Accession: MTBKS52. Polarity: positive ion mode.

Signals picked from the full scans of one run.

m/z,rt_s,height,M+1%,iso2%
972.763,43,1.8e1,-,-
386.918,44,9.5e1,-,-
100.027,44,9.0e1,-,-
256.949,44,8.0e1,-,-
298.952,44,4.5e1,-,-
816.785,44,4.5e1,-,-
300.912,44,7.8e1,-,-
358.845,47,1.0e2,-,-
974.482,48,1.2e2,-,-
1074.493,48,5.7e1,-,-
105.114,50,1.1e2,-,-
348.784,50,1.1e2,-,-
120.069,51,8.5e1,-,-
472.862,51,6.8e1,-,-
298.998,52,5.5e1,-,-
177.069,52,3.1e1,-,-
265.021,55,1.2e2,-,-
184.079,55,4.3e1,-,-
133.064,55,5.6e1,-,-
514.146,56,8.9e1,-,-
738.172,56,7.5e1,-,-
112.052,56,6.7e1,-,-
645.175,56,5.0e1,-,-
279.052,56,9.0e1,-,-
476.172,57,8.6e1,-,-
860.151,57,6.4e1,-,-
1543.398,57,6.2e1,-,-
149.068,57,2.4e1,-,-
861.133,58,5.6e1,-,-
106.048,58,2.0e1,-,-
227.022,59,7.5e1,-,-
244.000,59,7.4e1,-,-
143.040,59,3.1e1,-,-
897.096,60,4.5e1,-,-
222.949,60,2.7e1,-,-
569.924,60,1.7e1,-,-
134.053,60,3.9e1,-,-
495.027,61,3.8e1,-,-
553.050,61,3.2e1,-,-
149.059,61,1.5e1,-,-
499.123,62,5.5e1,-,-
127.038,62,3.4e1,-,-
115.044,62,2.0e1,-,-
530.076,62,1.1e1,-,-
104.070,62,1.3e1,-,-
433.016,63,1.7e1,-,-
210.943,65,2.9e1,-,-
599.047,66,9.1e0,-,-
109.027,66,6.1e0,-,-
130.054,66,8.6e1,-,-
134.050,66,2.9e1,-,-
113.963,66,1.6e1,-,-
105.109,66,1.2e1,-,-
110.009,66,8.1e0,-,-
123.050,67,4.3e1,-,-
102.056,67,2.3e1,-,-
138.064,67,2.6e1,-,-
127.044,67,2.3e1,-,-
242.999,68,5.4e1,-,-
157.014,68,4.1e1,-,-
165.059,69,5.3e1,-,-
105.114,69,1.3e1,-,-
130.972,69,9.1e0,-,-
396.041,70,3.3e1,-,-
118.083,70,2.6e1,-,-
365.121,70,6.2e1,-,-
115.040,71,2.4e1,-,-
611.100,71,1.9e1,-,-
143.032,71,2.0e1,-,-
104.057,72,1.1e1,-,-
246.976,72,6.3e0,-,-
145.051,73,1.7e1,-,-
158.031,73,5.1e0,-,-
277.026,73,4.0e1,-,-
113.031,73,9.1e0,-,-
276.127,74,1.0e2,-,-
363.006,74,8.2e1,-,-
141.969,74,2.0e1,-,-
114.074,74,1.3e1,-,-
130.054,75,7.3e1,-,-
150.053,75,1.5e1,-,-
383.080,75,5.7e1,-,-
111.012,75,2.9e1,-,-
437.993,76,2.4e1,-,-
127.043,77,3.2e1,-,-
268.957,77,2.7e1,-,-
143.958,77,1.7e1,-,-
431.968,77,6.2e0,-,-
514.130,77,5.9e1,-,-
133.055,78,1.6e1,-,-
588.093,78,1.8e1,-,-
365.099,79,4.3e1,-,-
116.075,79,2.1e1,-,-
219.108,79,7.5e1,-,-
115.046,79,3.8e1,-,-
392.018,79,1.0e1,-,-
136.067,80,8.3e1,-,-
124.043,80,5.2e1,-,-
189.044,80,3.5e1,-,-
165.055,80,2.8e1,-,-
278.041,80,1.6e1,-,-
113.030,80,1.4e1,-,-
263.019,80,9.3e1,-,-
203.053,80,1.0e1,-,-
113.967,81,1.8e1,-,-
104.106,81,6.2e1,-,-
127.038,81,2.4e1,-,-
158.962,81,1.2e1,-,-
570.061,83,5.1e0,-,-
133.035,84,1.2e2,-,-
123.050,84,5.5e1,-,-
173.012,85,9.1e0,-,-
104.052,85,4.7e1,-,-
101.038,85,8.6e0,-,-
147.075,86,1.9e1,-,-
426.010,87,1.7e1,-,-
130.975,88,1.1e1,-,-
405.989,89,6.1e1,-,-
263.974,89,2.6e1,-,-
101.036,89,8.1e0,-,-
113.027,89,1.1e2,-,-
143.038,89,1.0e2,-,-
141.023,89,7.8e1,-,-
247.136,89,4.8e1,-,-
123.010,89,2.7e1,-,-
223.063,89,1.2e1,-,-
121.068,90,7.1e0,-,-
230.999,90,1.1e2,-,-
157.020,90,1.1e2,-,-
391.995,90,3.6e1,-,-
187.115,90,2.7e1,-,-
421.012,90,1.8e1,-,-
111.010,91,1.1e2,-,-
440.984,91,7.9e1,-,-
215.024,91,7.1e1,-,-
544.118,91,5.2e1,-,-
166.073,91,1.7e1,-,-
147.071,91,1.6e1,-,-
250.055,91,6.1e0,-,-
338.098,91,8.8e1,-,-
127.040,91,1.5e1,-,-
140.002,91,1.5e1,-,-
130.052,92,6.9e1,-,-
348.069,92,4.1e1,-,-
149.052,92,1.4e1,-,-
256.125,93,1.8e1,-,-
245.002,93,9.1e0,-,-
102.094,93,7.1e0,-,-
114.985,93,7.1e0,-,-
102.054,93,7.2e0,-,-
346.125,94,2.3e1,-,-
115.040,94,1.5e1,-,-
130.056,95,7.8e1,-,-
114.971,95,1.1e1,-,-
115.044,96,2.0e1,-,-
338.091,96,1.1e1,-,-
256.139,96,4.7e1,-,-
524.198,96,2.7e1,-,-
116.073,96,1.5e1,-,-
329.925,96,7.1e0,-,-
153.042,97,8.9e0,-,-
269.106,97,4.1e0,-,-
210.961,97,4.1e0,-,-
170.089,97,2.2e1,-,-
144.057,98,5.1e0,-,-
104.075,98,5.1e0,-,-
113.967,98,2.8e1,-,-
127.043,98,2.0e1,-,-
186.975,99,8.1e0,-,-
228.971,99,3.8e1,-,-
139.010,99,2.7e1,-,-
130.972,100,2.0e1,-,-
213.964,100,7.1e0,-,-
243.022,100,6.1e0,-,-
160.113,101,8.9e0,-,-
104.109,101,2.3e1,-,-
149.049,101,8.0e0,-,-
322.589,102,2.2e1,-,-
143.049,102,8.1e0,-,-
224.063,102,3.5e0,-,-
121.068,103,2.3e1,-,-
115.038,103,9.7e0,-,-
119.057,103,8.1e0,-,-
166.065,104,3.8e1,-,-
130.968,104,2.8e1,-,-
127.039,104,1.6e1,-,-
111.021,104,1.1e1,-,-
166.071,104,4.5e1,-,-
145.938,104,9.8e0,-,-
128.041,104,4.1e0,-,-
141.965,105,4.7e1,-,-
102.091,106,6.9e0,-,-
158.966,107,3.6e1,-,-
128.953,107,2.8e1,-,-
556.120,108,1.2e1,-,-
385.087,108,7.4e1,-,-
190.081,108,2.7e1,-,-
130.055,109,1.1e2,-,-
645.178,109,7.9e1,-,-
104.110,109,1.7e1,-,-
